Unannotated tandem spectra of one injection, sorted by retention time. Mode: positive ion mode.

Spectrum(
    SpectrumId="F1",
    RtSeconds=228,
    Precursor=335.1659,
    mzs=np.array([149.058,150.060,333.160,333.200,155.089,236.965,107.037,177.090,151.065,151.109]),
    intensities=np.array([100,30,30,21,17,17,17,15,15,15])
)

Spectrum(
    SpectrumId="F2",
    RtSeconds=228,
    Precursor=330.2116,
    mzs=np.array([149.058,105.033,209.114,295.187,296.190,150.059,328.079,135.077,218.085,277.086]),
    intensities=np.array([100,53,49,38,23,20,16,8,8,8])
)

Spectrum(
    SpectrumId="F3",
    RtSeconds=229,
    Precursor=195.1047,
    mzs=np.array([105.031,106.034,123.042,175.145,177.092,109.027,161.991,149.131,179.071,124.049]),
    intensities=np.array([100,20,10,9,7,6,6,6,6,5])
)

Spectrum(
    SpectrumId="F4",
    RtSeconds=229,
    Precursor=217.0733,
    mzs=np.array([201.107,215.042,105.030,215.092,194.092,178.043,200.166,137.118,149.034,152.052]),
    intensities=np.array([100,56,54,46,44,41,41,36,36,36])
)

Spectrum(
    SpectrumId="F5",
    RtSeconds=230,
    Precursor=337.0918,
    mzs=np.array([335.176,267.032,253.996,137.092,295.063,239.107,150.055,198.073,317.014,319.188]),
    intensities=np.array([100,57,45,37,33,28,28,28,26,26])
)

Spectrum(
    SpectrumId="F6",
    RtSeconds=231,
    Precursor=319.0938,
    mzs=np.array([105.032,195.100,177.090,267.030,253.016,123.041,178.092,212.981,231.074,317.006]),
    intensities=np.array([100,56,30,25,20,19,15,14,14,10])
)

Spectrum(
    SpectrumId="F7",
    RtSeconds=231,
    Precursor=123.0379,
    mzs=np.array([123.042,105.032,106.035,104.067,107.035,117.064]),
    intensities=np.array([100,51,5,5,3,3])
)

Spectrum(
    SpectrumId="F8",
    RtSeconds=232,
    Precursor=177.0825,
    mzs=np.array([105.032,123.043,106.035,147.033,129.023,170.048,124.045,92.937,96.995]),
    intensities=np.array([100,14,9,6,5,4,3,3,3])
)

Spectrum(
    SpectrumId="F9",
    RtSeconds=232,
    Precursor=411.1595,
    mzs=np.array([217.082,223.078,311.119,218.085,232.082,312.123,197.009,179.000,160.989]),
    intensities=np.array([100,22,11,9,6,4,3,3,3])
)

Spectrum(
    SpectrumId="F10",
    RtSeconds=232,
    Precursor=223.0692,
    mzs=np.array([105.031,179.001,197.010,196.056,215.019,180.006,214.074,216.032,207.133,221.090]),
    intensities=np.array([100,58,38,35,34,32,28,20,19,16])
)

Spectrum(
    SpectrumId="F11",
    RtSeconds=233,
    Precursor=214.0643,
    mzs=np.array([195.099,105.031,123.041,197.006,196.105,184.092,172.986,195.048,180.062,106.033]),
    intensities=np.array([100,65,13,11,10,8,8,8,7,7])
)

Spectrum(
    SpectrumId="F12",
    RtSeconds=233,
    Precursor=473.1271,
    mzs=np.array([297.063,279.051,309.148,160.987,179.000,215.022,261.109,197.011,233.076,471.229]),
    intensities=np.array([100,35,25,23,16,15,14,12,11,11])
)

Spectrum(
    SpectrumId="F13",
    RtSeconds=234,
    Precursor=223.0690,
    mzs=np.array([105.032,160.986,197.011,179.000,215.021,178.126,109.101,117.001,172.054,213.994]),
    intensities=np.array([100,69,60,56,40,32,31,31,31,31])
)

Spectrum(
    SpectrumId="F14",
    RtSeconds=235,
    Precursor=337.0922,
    mzs=np.array([335.180,335.212,267.032,109.066,230.108,145.099,319.176,306.139,235.974,237.130]),
    intensities=np.array([100,44,30,16,16,15,15,14,14,14])
)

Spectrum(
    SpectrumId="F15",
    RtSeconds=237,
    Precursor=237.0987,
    mzs=np.array([105.032,163.073,221.028,197.009,220.129,223.079,192.133,121.097,219.152,157.049]),
    intensities=np.array([100,70,18,17,17,17,16,13,12,12])
)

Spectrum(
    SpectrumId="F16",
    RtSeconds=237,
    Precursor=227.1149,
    mzs=np.array([149.060,105.028,224.944,113.093,224.869,123.039,209.150,191.054,191.106,155.972]),
    intensities=np.array([100,67,55,48,47,43,43,36,36,34])
)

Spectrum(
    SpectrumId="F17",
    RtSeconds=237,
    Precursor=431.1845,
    mzs=np.array([237.108,238.110,236.088,105.032,217.081,245.092,310.117,415.229,125.092,397.229]),
    intensities=np.array([100,18,17,10,10,8,8,8,7,7])
)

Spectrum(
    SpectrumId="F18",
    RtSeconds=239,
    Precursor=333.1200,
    mzs=np.array([236.086,149.058,245.089,105.033,295.084,237.090,315.118,178.999,150.062,191.056]),
    intensities=np.array([100,89,48,31,24,12,12,11,7,7])
)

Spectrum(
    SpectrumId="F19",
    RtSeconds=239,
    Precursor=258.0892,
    mzs=np.array([163.074,105.032,239.126,164.076,240.128,106.035,160.990]),
    intensities=np.array([100,39,30,13,9,7,4])
)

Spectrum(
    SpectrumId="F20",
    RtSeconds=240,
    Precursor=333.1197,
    mzs=np.array([149.057,236.085,245.092,105.032,150.061,313.094,237.088,315.118,179.001,197.008]),
    intensities=np.array([100,57,24,23,15,13,11,10,6,5])
)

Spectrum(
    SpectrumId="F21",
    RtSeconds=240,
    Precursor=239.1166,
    mzs=np.array([163.073,105.032,164.077,106.035]),
    intensities=np.array([100,50,16,5])
)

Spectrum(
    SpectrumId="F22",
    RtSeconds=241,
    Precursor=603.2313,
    mzs=np.array([365.133,366.136,261.108,367.136,259.086,262.112,387.145,223.134,367.217,425.193]),
    intensities=np.array([100,25,15,8,6,6,5,5,5,4])
)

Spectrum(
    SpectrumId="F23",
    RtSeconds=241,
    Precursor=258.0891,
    mzs=np.array([163.073,239.127,105.034,217.081,164.078,223.131,240.131,117.087,165.084,245.090]),
    intensities=np.array([100,51,25,21,16,12,10,10,9,7])
)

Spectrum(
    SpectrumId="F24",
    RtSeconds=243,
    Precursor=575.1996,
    mzs=np.array([337.102,261.107,338.106,358.078,340.067,262.111,311.057,241.007,365.134,259.065]),
    intensities=np.array([100,69,33,25,21,11,6,6,5,5])
)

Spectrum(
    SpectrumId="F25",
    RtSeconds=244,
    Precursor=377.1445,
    mzs=np.array([258.099,295.082,259.102,277.072,160.988,197.080,105.031,296.086,197.009]),
    intensities=np.array([100,10,8,5,4,4,4,4,3])
)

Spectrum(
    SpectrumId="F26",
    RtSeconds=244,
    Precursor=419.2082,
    mzs=np.array([401.214,227.125,245.137,213.111,231.120,383.203,402.218,387.235,228.128,417.183]),
    intensities=np.array([100,79,57,36,31,30,24,22,19,11])
)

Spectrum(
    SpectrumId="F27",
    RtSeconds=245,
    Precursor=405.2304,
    mzs=np.array([387.234,223.076,245.137,217.140,369.225,227.125,310.114,388.238,295.187,228.128]),
    intensities=np.array([100,69,62,38,35,31,27,19,15,15])
)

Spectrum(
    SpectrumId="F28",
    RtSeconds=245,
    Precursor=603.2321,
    mzs=np.array([365.134,261.108,366.136,262.110,367.143,131.084,337.100,141.069]),
    intensities=np.array([100,58,38,9,7,4,3,3])
)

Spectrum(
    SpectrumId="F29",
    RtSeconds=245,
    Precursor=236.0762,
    mzs=np.array([163.074,105.032,223.078,117.089,197.010,123.042,232.083,234.075,160.989]),
    intensities=np.array([100,38,18,14,7,6,4,3,3])
)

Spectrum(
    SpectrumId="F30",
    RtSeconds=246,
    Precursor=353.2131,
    mzs=np.array([351.207,107.084,291.177,105.069,258.093,261.142,335.223,116.998,139.148,168.116]),
    intensities=np.array([100,51,49,47,47,47,45,43,43,43])
)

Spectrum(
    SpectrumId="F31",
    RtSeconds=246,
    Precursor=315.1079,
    mzs=np.array([149.057,105.031,177.090,150.061,313.158,147.117,259.201,295.225,183.068,121.100]),
    intensities=np.array([100,32,29,23,11,8,6,6,6,5])
)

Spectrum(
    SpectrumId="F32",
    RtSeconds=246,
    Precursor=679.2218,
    mzs=np.array([365.134,337.100,366.137,338.101,107.048,594.283,353.224,456.033,141.069,339.111]),
    intensities=np.array([100,52,22,10,9,6,6,6,5,5])
)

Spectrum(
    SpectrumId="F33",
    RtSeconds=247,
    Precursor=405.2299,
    mzs=np.array([387.234,369.225,245.135,227.125,217.140,388.236,171.100,223.077,389.241,189.110]),
    intensities=np.array([100,37,33,24,22,18,9,9,8,7])
)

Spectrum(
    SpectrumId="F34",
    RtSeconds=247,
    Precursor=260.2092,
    mzs=np.array([199.166,106.085,200.171,200.092,117.069,182.090,218.082,214.116,141.125,227.163]),
    intensities=np.array([100,17,13,11,11,11,11,11,10,10])
)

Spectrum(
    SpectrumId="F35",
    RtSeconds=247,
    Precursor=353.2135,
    mzs=np.array([351.213,315.014,105.035,223.081,351.322,152.098,291.056,345.160,147.082,235.169]),
    intensities=np.array([100,20,16,16,16,15,15,15,14,14])
)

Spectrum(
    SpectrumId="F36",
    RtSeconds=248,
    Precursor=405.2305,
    mzs=np.array([387.234,217.141,388.238,369.223,245.135,227.125,277.212,223.078,295.224,311.119]),
    intensities=np.array([100,45,44,40,38,27,27,20,19,17])
)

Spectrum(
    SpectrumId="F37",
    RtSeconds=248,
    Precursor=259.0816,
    mzs=np.array([217.080,257.240,164.076,105.032,166.095,163.073,183.146,97.099,199.165,97.058]),
    intensities=np.array([100,53,47,45,38,33,30,27,26,25])
)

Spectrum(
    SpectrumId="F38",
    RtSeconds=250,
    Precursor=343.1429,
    mzs=np.array([163.073,105.032,164.077,106.034,341.256,143.085,239.134]),
    intensities=np.array([100,25,11,4,3,3,3])
)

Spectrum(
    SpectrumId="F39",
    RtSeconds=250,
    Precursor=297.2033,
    mzs=np.array([279.205,195.146,280.210,177.088,178.120,221.114,118.078,207.093,121.087,150.123]),
    intensities=np.array([100,95,24,19,11,11,9,9,9,8])
)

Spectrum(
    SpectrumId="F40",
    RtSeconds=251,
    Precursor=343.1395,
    mzs=np.array([163.074,105.032,164.076,106.035,341.178,225.109,309.198,327.086,161.091,188.117]),
    intensities=np.array([100,47,17,7,5,5,5,5,5,5])
)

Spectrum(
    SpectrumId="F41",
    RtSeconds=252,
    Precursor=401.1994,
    mzs=np.array([201.110,183.097,273.168,111.043,202.113,101.060,255.154,165.089,163.076,155.104]),
    intensities=np.array([100,26,21,20,19,18,14,12,11,11])
)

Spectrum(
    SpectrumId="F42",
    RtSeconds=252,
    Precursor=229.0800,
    mzs=np.array([185.012,203.019,147.031,217.107,183.078,174.068,209.153,202.066,141.022,159.029]),
    intensities=np.array([100,79,51,51,48,47,47,46,41,41])
)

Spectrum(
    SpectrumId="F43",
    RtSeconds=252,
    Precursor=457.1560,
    mzs=np.array([185.010,261.109,167.000,141.017,275.079,266.078,105.068,129.021,92.985,137.129]),
    intensities=np.array([100,97,76,66,45,44,42,35,34,34])
)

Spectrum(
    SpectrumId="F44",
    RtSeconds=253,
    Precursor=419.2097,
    mzs=np.array([201.110,401.215,273.168,402.218,202.114,111.042,101.058,274.171,129.052,291.178]),
    intensities=np.array([100,68,36,14,12,10,9,6,5,5])
)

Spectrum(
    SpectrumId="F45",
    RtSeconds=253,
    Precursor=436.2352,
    mzs=np.array([201.110,401.215,273.168,402.220,111.043,202.113,101.058,291.178,377.155,129.052]),
    intensities=np.array([100,93,40,27,16,11,9,9,7,6])
)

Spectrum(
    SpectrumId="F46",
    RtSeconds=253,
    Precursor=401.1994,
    mzs=np.array([201.110,163.074,273.165,399.307,111.043,229.087,101.059,112.045,217.120,109.100]),
    intensities=np.array([100,50,50,41,36,31,29,24,23,22])
)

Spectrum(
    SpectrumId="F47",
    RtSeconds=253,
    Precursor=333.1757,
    mzs=np.array([115.074,149.058,201.110,315.174,273.166,105.032,129.052,202.112,101.056,116.076]),
    intensities=np.array([100,43,31,18,16,12,11,10,7,5])
)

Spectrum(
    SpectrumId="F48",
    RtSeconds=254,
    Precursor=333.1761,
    mzs=np.array([115.074,149.058,201.110,105.031,273.170,150.060,129.051,315.173,116.077,101.058]),
    intensities=np.array([100,89,67,20,16,13,13,12,12,12])
)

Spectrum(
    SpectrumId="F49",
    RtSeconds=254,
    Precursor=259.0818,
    mzs=np.array([129.051,257.244,171.101,217.083,243.154,236.090,177.090,184.105,106.033,192.138]),
    intensities=np.array([100,92,90,85,82,72,69,69,67,67])
)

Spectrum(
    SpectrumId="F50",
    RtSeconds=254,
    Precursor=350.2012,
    mzs=np.array([115.073,201.110,273.164,105.032,315.177,116.079,161.135,295.242,159.031,195.048]),
    intensities=np.array([100,41,21,18,17,12,8,8,7,7])
)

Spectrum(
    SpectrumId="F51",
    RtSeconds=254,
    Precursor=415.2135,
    mzs=np.array([171.099,227.124,125.094,228.128,155.102,397.220,259.094,261.104,259.128,235.199]),
    intensities=np.array([100,87,71,60,47,41,39,35,25,24])
)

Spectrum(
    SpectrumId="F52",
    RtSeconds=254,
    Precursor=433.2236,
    mzs=np.array([245.135,415.229,227.125,397.218,416.234,228.126,201.112,417.232,246.140,125.095]),
    intensities=np.array([100,38,38,26,17,15,11,9,8,7])
)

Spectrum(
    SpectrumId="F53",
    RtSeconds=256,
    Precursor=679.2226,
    mzs=np.array([365.134,337.102,366.136,338.107,365.212,677.390,133.062,243.102,321.191,489.287]),
    intensities=np.array([100,51,20,11,7,5,4,4,4,4])
)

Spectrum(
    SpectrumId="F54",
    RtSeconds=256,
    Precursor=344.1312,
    mzs=np.array([163.073,105.033,164.078,106.034,327.075,327.178,95.051,135.047,191.115,273.964]),
    intensities=np.array([100,37,20,11,5,5,4,4,4,4])
)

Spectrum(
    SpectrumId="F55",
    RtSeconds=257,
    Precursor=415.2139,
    mzs=np.array([227.125,125.094,397.223,189.110,171.097,235.127,228.128,398.221,231.122,401.212]),
    intensities=np.array([100,45,34,29,27,23,14,13,12,12])
)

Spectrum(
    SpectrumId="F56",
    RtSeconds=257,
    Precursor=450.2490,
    mzs=np.array([415.230,227.125,245.136,416.235,397.220,246.142,228.129,398.228,417.244,125.095]),
    intensities=np.array([100,54,39,24,20,10,10,9,6,6])
)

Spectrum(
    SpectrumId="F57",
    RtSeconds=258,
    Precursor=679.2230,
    mzs=np.array([365.132,337.102,366.135,338.109,367.140,227.059,471.188,335.216,261.106,351.222]),
    intensities=np.array([100,72,39,12,12,11,11,8,8,7])
)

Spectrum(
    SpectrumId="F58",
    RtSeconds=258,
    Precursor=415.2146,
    mzs=np.array([227.125,189.109,171.100,125.094,305.055,379.244,218.088,397.220,105.030,231.092]),
    intensities=np.array([100,77,71,67,36,28,27,26,25,24])
)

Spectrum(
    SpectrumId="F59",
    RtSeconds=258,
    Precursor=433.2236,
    mzs=np.array([415.230,227.125,397.220,245.136,416.233,125.093,246.134,399.210,171.102,417.232]),
    intensities=np.array([100,82,38,28,16,12,9,8,7,7])
)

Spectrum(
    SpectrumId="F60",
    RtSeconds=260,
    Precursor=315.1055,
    mzs=np.array([149.058,105.032,177.090,150.062,209.112,313.160,107.048,106.036,128.062,218.079]),
    intensities=np.array([100,37,31,17,7,6,6,5,5,5])
)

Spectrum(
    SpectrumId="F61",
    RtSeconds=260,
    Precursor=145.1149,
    mzs=np.array([103.073,117.088,109.100,115.073,118.092,104.078,110.101,124.990,96.993,97.993]),
    intensities=np.array([100,96,56,31,13,13,11,8,8,7])
)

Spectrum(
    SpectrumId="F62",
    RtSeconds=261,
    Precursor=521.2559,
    mzs=np.array([395.170,396.175,179.000,237.101,377.163,197.008,160.989,219.090,163.073,215.020]),
    intensities=np.array([100,26,20,18,17,16,16,13,9,9])
)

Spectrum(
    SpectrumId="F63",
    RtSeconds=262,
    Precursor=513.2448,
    mzs=np.array([363.204,345.192,321.109,131.084,364.191,385.185,489.306,183.064,323.043,341.046]),
    intensities=np.array([100,97,68,59,51,49,49,46,41,41])
)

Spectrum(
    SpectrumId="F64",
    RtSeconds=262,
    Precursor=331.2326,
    mzs=np.array([149.057,295.224,105.032,277.211,150.062,139.111,113.094,293.208,155.103,296.228]),
    intensities=np.array([100,38,23,19,17,16,12,11,10,9])
)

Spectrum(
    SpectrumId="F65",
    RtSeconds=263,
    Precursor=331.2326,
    mzs=np.array([149.058,105.032,277.207,295.223,150.063,139.106,296.226,259.204,259.125,329.183]),
    intensities=np.array([100,22,10,9,8,7,6,6,5,5])
)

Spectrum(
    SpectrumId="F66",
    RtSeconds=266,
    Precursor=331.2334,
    mzs=np.array([149.058,105.031,295.222,277.215,296.229,236.083,106.035,113.094,150.061,185.110]),
    intensities=np.array([100,36,25,9,9,8,8,8,8,7])
)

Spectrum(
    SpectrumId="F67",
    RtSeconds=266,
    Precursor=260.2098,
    mzs=np.array([106.085,199.167,242.212,200.169,107.085,155.137,131.084,225.986,159.079,105.028]),
    intensities=np.array([100,45,20,18,17,14,9,8,8,8])
)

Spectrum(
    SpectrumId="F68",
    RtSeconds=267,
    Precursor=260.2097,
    mzs=np.array([106.084,199.166,217.082,242.111,219.078,155.141,156.148,219.111,103.075,113.057]),
    intensities=np.array([100,94,42,38,37,33,31,31,29,29])
)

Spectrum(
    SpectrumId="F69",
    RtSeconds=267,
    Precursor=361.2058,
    mzs=np.array([163.073,143.105,105.031,164.076,201.108,271.151,299.271,106.037,113.095,321.102]),
    intensities=np.array([100,36,32,16,14,13,6,6,5,5])
)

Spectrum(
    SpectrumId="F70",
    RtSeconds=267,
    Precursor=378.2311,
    mzs=np.array([143.106,271.153,144.109,201.111,272.156,343.206,378.225,321.105,137.134,282.153]),
    intensities=np.array([100,30,15,14,9,9,8,7,7,7])
)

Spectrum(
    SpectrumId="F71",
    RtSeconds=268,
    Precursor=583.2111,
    mzs=np.array([149.095,580.354,203.140,389.050,125.059,441.237,133.065,145.064,263.086,386.224]),
    intensities=np.array([100,66,64,64,61,61,59,59,59,59])
)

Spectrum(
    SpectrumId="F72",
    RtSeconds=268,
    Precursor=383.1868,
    mzs=np.array([288.095,381.176,143.105,381.218,373.103,153.133,273.167,221.096,262.149,127.077]),
    intensities=np.array([100,49,47,47,45,38,38,35,35,32])
)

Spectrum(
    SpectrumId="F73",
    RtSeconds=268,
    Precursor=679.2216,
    mzs=np.array([365.134,337.103,366.135,338.103,367.145,335.218,394.240,228.076,573.925,364.779]),
    intensities=np.array([100,47,29,10,5,4,4,4,4,4])
)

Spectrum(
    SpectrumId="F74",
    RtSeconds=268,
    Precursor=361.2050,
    mzs=np.array([163.074,105.032,164.076,111.041,106.037,165.077,271.157,202.120,264.090,323.086]),
    intensities=np.array([100,29,22,5,5,4,4,3,3,3])
)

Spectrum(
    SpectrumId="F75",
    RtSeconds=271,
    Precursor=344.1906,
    mzs=np.array([163.073,105.032,177.088,164.076,178.092,292.199,197.123,271.839,106.036,263.201]),
    intensities=np.array([100,54,14,11,7,6,5,5,5,5])
)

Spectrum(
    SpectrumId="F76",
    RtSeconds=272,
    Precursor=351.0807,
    mzs=np.array([177.088,105.033,349.197,349.155,333.200,198.095,180.100,290.092,327.147,109.056]),
    intensities=np.array([100,54,28,22,21,19,16,16,16,16])
)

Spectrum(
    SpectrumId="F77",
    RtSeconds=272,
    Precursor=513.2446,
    mzs=np.array([322.108,125.059,321.106,351.100,153.086,185.053,361.173,215.051,235.172,262.091]),
    intensities=np.array([100,91,86,70,63,60,60,58,58,58])
)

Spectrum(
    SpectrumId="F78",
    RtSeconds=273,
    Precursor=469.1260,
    mzs=np.array([466.248,467.273,433.252,155.144,293.141,105.033,453.274,137.097,189.075,429.060]),
    intensities=np.array([100,74,67,59,55,53,53,51,51,51])
)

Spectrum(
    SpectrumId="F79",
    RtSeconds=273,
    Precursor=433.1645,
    mzs=np.array([151.109,365.269,399.237,227.123,215.074,410.135,311.123,206.156,229.141,341.109]),
    intensities=np.array([100,100,100,98,82,80,66,64,61,57])
)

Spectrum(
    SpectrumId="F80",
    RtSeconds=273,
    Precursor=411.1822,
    mzs=np.array([193.083,217.082,121.026,273.168,194.086,393.183,218.082,409.244,409.217,155.107]),
    intensities=np.array([100,83,39,21,21,17,13,12,11,10])
)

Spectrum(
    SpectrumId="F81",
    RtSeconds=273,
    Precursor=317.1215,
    mzs=np.array([149.058,105.032,177.091,150.060,297.063,178.092,199.070,297.148,227.076,251.123]),
    intensities=np.array([100,89,31,27,14,14,10,10,9,9])
)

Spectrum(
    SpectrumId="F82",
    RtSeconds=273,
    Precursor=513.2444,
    mzs=np.array([321.102,322.106,362.188,397.214,511.257,337.239,360.704,265.138,320.173,477.285]),
    intensities=np.array([100,37,36,36,36,35,31,30,30,30])
)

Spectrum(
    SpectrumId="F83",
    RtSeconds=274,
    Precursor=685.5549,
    mzs=np.array([240.230,343.292,344.296,241.232,365.131,365.261,444.233,242.243,288.179,107.051]),
    intensities=np.array([100,39,22,21,9,7,6,6,6,5])
)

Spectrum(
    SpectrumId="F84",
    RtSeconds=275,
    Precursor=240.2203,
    mzs=np.array([163.074,105.032,160.053,197.008,164.084,178.157,204.080,231.122,123.981,217.120]),
    intensities=np.array([100,61,14,14,13,12,12,12,12,12])
)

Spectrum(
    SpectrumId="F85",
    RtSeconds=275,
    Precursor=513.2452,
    mzs=np.array([511.251,321.107,261.108,134.108,297.072,363.136,367.160,385.154,147.116,153.088]),
    intensities=np.array([100,82,61,28,28,28,27,27,26,26])
)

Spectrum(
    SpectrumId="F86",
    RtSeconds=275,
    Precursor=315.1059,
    mzs=np.array([149.059,105.032,313.160,150.062,177.089,197.145,279.190,111.077,139.111,93.071]),
    intensities=np.array([100,34,24,23,21,7,6,6,5,5])
)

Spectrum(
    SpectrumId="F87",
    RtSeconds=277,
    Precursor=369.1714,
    mzs=np.array([251.045,366.143,367.140,274.082,252.047,273.107,265.116,105.033,117.088,228.089]),
    intensities=np.array([100,48,33,32,30,28,25,24,23,17])
)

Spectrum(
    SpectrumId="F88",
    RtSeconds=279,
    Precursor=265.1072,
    mzs=np.array([229.088,257.066,203.020,185.009,129.021,202.064,221.031,147.030,167.001,141.021]),
    intensities=np.array([100,41,31,29,24,19,12,11,11,11])
)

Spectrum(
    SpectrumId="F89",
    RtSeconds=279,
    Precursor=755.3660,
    mzs=np.array([265.118,510.257,510.758,229.089,266.121,511.258,457.171,511.758,273.168]),
    intensities=np.array([100,52,25,14,9,8,4,3,3])
)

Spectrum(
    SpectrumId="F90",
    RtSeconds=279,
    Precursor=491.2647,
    mzs=np.array([273.168,401.215,473.272,201.110,111.042,402.219,274.171,474.275,101.058,403.221]),
    intensities=np.array([100,92,49,20,15,14,13,10,7,3])
)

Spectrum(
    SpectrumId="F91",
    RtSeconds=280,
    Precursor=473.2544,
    mzs=np.array([401.215,201.110,111.043,402.215,255.157,273.167,101.057,274.174,202.110,129.053]),
    intensities=np.array([100,75,55,23,23,21,19,9,8,7])
)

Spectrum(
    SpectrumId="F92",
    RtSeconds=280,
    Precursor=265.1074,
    mzs=np.array([229.088,257.071,141.022,129.020,185.010,263.228,147.031,202.070,221.029,153.098]),
    intensities=np.array([100,32,30,25,25,22,22,20,20,19])
)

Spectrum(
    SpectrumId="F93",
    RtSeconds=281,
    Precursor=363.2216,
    mzs=np.array([201.109,245.136,163.074,163.131,105.032,164.075,155.071,145.121,243.097,157.086]),
    intensities=np.array([100,46,44,35,32,28,26,25,17,17])
)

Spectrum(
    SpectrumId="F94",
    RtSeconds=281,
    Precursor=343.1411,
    mzs=np.array([163.073,105.032,164.075,341.192,240.229,289.174,177.088,307.191,171.103,125.023]),
    intensities=np.array([100,29,29,24,11,7,4,4,3,3])
)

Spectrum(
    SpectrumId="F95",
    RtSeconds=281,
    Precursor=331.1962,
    mzs=np.array([149.057,105.032,150.061,189.109,277.211,279.192,301.143,257.084,225.111,290.103]),
    intensities=np.array([100,18,13,9,9,5,5,5,5,5])
)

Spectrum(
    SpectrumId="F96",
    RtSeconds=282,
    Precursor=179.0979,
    mzs=np.array([123.042,161.095,105.032,177.088,162.097,117.068,124.046,118.076,106.034,105.069]),
    intensities=np.array([100,51,21,18,14,12,11,10,9,7])
)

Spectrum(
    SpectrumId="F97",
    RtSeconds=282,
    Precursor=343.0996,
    mzs=np.array([163.074,105.032,177.090,164.074,255.102,178.093,240.230,341.195,299.078,217.052]),
    intensities=np.array([100,40,23,11,7,6,5,5,5,4])
)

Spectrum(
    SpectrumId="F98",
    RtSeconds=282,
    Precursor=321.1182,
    mzs=np.array([177.088,199.094,105.032,145.048,263.004,106.034,161.093,178.089,305.166,200.100]),
    intensities=np.array([100,66,52,16,16,13,11,10,10,10])
)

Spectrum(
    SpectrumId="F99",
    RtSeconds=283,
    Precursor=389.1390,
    mzs=np.array([213.087,251.044,387.228,387.179,149.023,293.141,355.154,235.114,265.122,373.165]),
    intensities=np.array([100,95,93,90,79,67,64,62,62,60])
)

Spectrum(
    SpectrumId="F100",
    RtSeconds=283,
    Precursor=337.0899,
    mzs=np.array([177.089,105.031,123.042,201.110,335.210,335.149,237.112,199.096,230.126,317.223]),
    intensities=np.array([100,29,16,9,9,8,8,8,6,6])
)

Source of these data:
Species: Homo sapiens
Acquired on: maXis
Material: skin swab
Study: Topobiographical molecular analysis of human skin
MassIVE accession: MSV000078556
